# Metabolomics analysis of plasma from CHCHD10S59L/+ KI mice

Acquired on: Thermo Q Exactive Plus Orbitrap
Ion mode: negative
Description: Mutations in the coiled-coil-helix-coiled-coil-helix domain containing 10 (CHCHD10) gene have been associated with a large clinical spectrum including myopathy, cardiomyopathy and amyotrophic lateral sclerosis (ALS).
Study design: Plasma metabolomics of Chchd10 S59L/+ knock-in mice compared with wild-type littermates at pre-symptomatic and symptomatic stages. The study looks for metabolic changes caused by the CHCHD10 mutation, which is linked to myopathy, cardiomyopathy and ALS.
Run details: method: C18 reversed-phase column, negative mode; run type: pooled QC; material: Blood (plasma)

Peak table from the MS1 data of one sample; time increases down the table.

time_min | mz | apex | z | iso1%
16.35 | 100.932 | 6.4e5 | - | -
16.37 | 747.568 | 4.7e5 | 1 | 36
16.40 | 617.390 | 3.8e5 | - | -
16.40 | 668.458 | 1.7e5 | 1 | 46
16.41 | 582.512 | 2.2e5 | 1 | 51
16.41 | 281.143 | 1.8e5 | - | -
16.42 | 114.933 | 4.8e5 | - | -
16.42 | 514.276 | 7.1e5 | 1 | 39
16.42 | 110.975 | 2.0e5 | - | -
16.42 | 528.277 | 1.7e5 | - | -
16.42 | 500.297 | 1.6e5 | - | -
16.43 | 224.129 | 4.9e5 | - | -
16.43 | 100.932 | 4.9e5 | - | -
16.43 | 535.386 | 4.5e5 | 1 | 43
16.43 | 265.148 | 2.5e5 | - | -
16.43 | 134.894 | 2.3e5 | - | -
16.43 | 256.156 | 4.9e5 | - | -
16.43 | 133.923 | 3.3e5 | - | -
16.43 | 618.393 | 2.2e5 | 1 | 40
16.43 | 383.190 | 2.1e5 | 1 | 34
16.43 | 142.928 | 1.6e5 | - | -
